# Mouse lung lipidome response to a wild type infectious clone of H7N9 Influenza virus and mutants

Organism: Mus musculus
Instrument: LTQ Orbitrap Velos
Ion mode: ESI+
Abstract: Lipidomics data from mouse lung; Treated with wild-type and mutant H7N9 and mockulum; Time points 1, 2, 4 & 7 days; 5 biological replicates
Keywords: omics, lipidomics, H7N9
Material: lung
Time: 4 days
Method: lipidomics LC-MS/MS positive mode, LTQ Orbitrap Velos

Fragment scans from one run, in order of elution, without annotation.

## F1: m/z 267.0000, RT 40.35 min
mass/charge	Intensity %
98.9845	100
109.1012	65
116.9685	45
121.1016	48
123.0809	61
123.1167	43
137.0974	37
169.0859	88
249.1821	67
249.2174	34

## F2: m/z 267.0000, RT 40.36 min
mass/charge	Intensity %
123.1562	5
139.1727	4
155.1381	8
169.1026	11
179.1357	5
193.1293	5
207.2343	8
209.0731	10
211.1395	15
221.1699	9
231.2289	19
239.2259	5
248.2116	7
249.2036	100

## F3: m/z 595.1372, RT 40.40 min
mass/charge	Intensity %
184.0146	22
281.0359	7
349.9214	7
355.1627	15
356.1339	7
531.6836	6
534.9994	11
537.3091	14
548.9551	6
549.5951	17
550.5630	12
576.4547	100
577.5103	86
578.2772	12

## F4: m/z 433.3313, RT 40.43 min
mass/charge	Intensity %
99.0549	12
127.0433	44
141.0427	53
148.9599	15
275.0526	100
289.0468	95
293.1066	16
307.1583	13
320.8543	4
322.9615	4

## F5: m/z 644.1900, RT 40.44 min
mass/charge	Intensity %
283.0975	36
284.0435	45
297.1435	36
299.1139	73
300.1011	54
354.9607	39
357.0599	59
373.2470	63
595.1657	100
598.6318	63
599.2329	96
609.3082	43
625.6445	50
626.4587	62

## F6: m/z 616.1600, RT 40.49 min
mass/charge	Intensity %
281.0356	10
283.0055	24
299.0819	32
299.9882	26
301.0650	26
356.2033	8
357.1417	12
358.0746	9
373.1579	9
375.1005	8
571.4432	8
597.6097	22
598.6768	97
599.3497	100

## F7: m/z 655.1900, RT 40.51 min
mass/charge	Intensity %
295.3241	36
470.4989	65
490.1983	34
579.2845	55
591.6094	44
592.5500	84
595.4688	54
597.5712	55
599.2300	78
609.6771	47
623.7607	37
636.5401	43
637.7169	98
638.4854	100

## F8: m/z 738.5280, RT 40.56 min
mass/charge	Intensity %
198.9766	16
375.2415	21
553.5712	11
566.5950	11
597.5847	100
602.6403	11
637.1301	13
639.4553	31
657.5703	17
675.6122	21
680.6412	14
693.5074	47
720.5471	61
721.4678	9

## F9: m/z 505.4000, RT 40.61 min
mass/charge	Intensity %
281.0061	22
282.0801	13
283.0532	40
416.0648	12
417.1418	37
445.3901	25
447.2549	20
459.3518	14
460.3708	64
469.3876	14
487.4453	100
488.4489	61
489.1380	44
490.1859	15

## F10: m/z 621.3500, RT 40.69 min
mass/charge	Intensity %
161.0369	5
225.0313	15
229.0653	9
239.0224	17
281.1043	5
295.0785	3
335.1439	4
337.2049	15
351.2261	4
415.1989	100
416.1163	6
433.1859	3
509.1716	6
565.3087	36

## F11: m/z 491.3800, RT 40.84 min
mass/charge	Intensity %
403.0612	7
431.3742	3
433.4409	2
445.3027	14
446.3200	100
455.2846	2
472.3192	2
473.3700	16
474.2895	4

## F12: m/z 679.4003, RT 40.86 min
mass/charge	Intensity %
90.8650	4
96.1189	6
113.0425	5
174.9503	6
183.9007	7
184.0732	100
185.0780	10
267.0094	5
318.9229	6
376.1989	7
415.1795	8
480.3259	7
621.3456	87

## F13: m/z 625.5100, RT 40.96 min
mass/charge	Intensity %
145.1351	12
171.0462	14
199.1729	11
239.2264	15
313.3026	55
314.2721	60
315.2740	20
339.3510	35
368.3251	12
369.2106	18
519.4197	18
520.1320	100
607.5934	16
608.3232	18

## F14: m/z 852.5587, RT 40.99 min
mass/charge	Intensity %
387.2338	59
524.3350	46
525.3217	68
650.7095	31
654.6915	36
664.6083	34
668.6598	100
681.5586	29
699.6482	83
737.5962	32
793.5674	47
795.7295	60
807.8466	41
835.6656	88

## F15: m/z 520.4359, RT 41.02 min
mass/charge	Intensity %
281.0882	10
282.1125	9
390.2631	13
419.1346	9
429.3235	8
430.1359	25
447.4597	10
457.2696	19
475.2119	81
476.4040	10
485.1616	8
502.3372	100
503.3562	74
504.1233	28

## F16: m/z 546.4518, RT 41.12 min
mass/charge	Intensity %
269.2775	3
307.3082	3
361.2929	4
407.1330	3
441.3954	14
447.3231	100
459.3515	17
465.2554	5
483.3734	12
501.3428	11
510.2849	4
511.3112	4
528.3779	34
529.4852	34

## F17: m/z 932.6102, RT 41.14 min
mass/charge	Intensity %
283.1138	11
286.9905	6
289.0492	6
487.5186	7
626.4343	14
627.5759	14
650.7202	13
671.5338	10
672.5441	100
690.6733	9
841.4819	7
894.6927	9
896.7041	17
914.6710	25

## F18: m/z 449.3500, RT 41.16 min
mass/charge	Intensity %
86.0937	15
99.1268	21
141.0514	60
142.0592	45
143.0966	12
289.3174	19
290.1257	55
291.1588	52
307.1637	18
308.1093	71
309.1349	100
313.2787	23
404.3246	15
431.3285	26

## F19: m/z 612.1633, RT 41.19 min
mass/charge	Intensity %
149.0453	2
223.0635	54
225.0430	16
239.0920	3
250.1005	2
281.0514	65
285.0107	10
297.0809	8
299.0620	90
355.0702	100
356.0768	3
357.0687	9
503.5588	2

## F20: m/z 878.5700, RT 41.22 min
mass/charge	Intensity %
286.9709	86
618.5875	14
622.1662	20
623.3458	30
691.6707	19
693.6361	100
791.5999	80
793.7183	19
798.4323	20
802.5969	14
818.5492	26
842.8956	15
860.5983	53
861.3766	16

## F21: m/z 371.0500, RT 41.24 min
mass/charge	Intensity %
128.9773	8
146.9566	7
194.9638	22
237.1496	2
241.0695	8
259.1025	27
268.2266	3
268.9356	3
286.9728	3
294.9145	10
310.9380	8
328.9349	100
353.0531	19
355.0493	66

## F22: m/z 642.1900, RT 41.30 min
mass/charge	Intensity %
195.0090	32
281.0718	51
283.1113	42
297.1228	26
298.1852	42
299.1172	34
301.0472	22
355.0633	44
371.0635	35
373.0209	30
375.0862	34
593.2546	24
597.0987	100
625.6539	24

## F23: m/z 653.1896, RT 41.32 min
mass/charge	Intensity %
183.9018	19
195.0913	17
391.2422	26
447.2181	100
468.4662	25
589.5412	44
590.6279	36
595.3911	20
597.2326	40
608.0911	22
608.7717	22
609.9698	17
635.4580	92
636.3935	39

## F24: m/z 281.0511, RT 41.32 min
mass/charge	Intensity %
265.0198	12
266.9992	3
281.0514	100

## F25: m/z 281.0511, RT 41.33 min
mass/charge	Intensity %
105.1110	5
123.0722	10
153.1392	7
193.0842	5
205.2147	7
207.1577	5
221.1577	22
223.2072	10
235.2567	18
239.0960	5
245.1633	18
253.0854	4
263.1527	100
264.1780	12

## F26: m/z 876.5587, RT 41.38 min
mass/charge	Intensity %
184.0693	26
566.3824	48
632.5839	75
633.4535	34
691.8359	100
704.7261	53
765.6332	75
789.6987	82
791.6238	35
816.3850	48
831.6622	45
834.8281	36
858.6332	96
859.7987	27

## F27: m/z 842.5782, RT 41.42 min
mass/charge	Intensity %
313.2854	4
549.5658	6
623.5426	16
624.5746	36
625.5605	100
656.7254	4
657.6166	21
761.6267	5
779.6552	4
782.6036	2
797.6843	3
823.8793	3
824.7477	11

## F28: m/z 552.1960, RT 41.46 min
mass/charge	Intensity %
135.0976	5
220.2604	10
221.1015	14
237.2014	11
238.1727	18
239.1875	25
240.1812	11
241.1943	9
371.0938	100
445.1192	54
489.3249	7
507.5301	23
534.4828	14
535.2797	13

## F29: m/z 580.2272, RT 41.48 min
mass/charge	Intensity %
221.1532	12
354.9913	13
371.0723	100
439.3893	13
445.0771	60
482.4799	20
499.3975	14
503.3731	11
517.4657	30
520.4758	23
535.4841	50
561.5082	16
562.4675	83
564.2513	31

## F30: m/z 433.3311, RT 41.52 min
mass/charge	Intensity %
99.1010	11
127.0704	39
141.0716	51
148.9714	43
275.0940	100
289.1002	88
293.1748	19
307.1788	18
320.9194	14
322.8955	10
415.3956	3
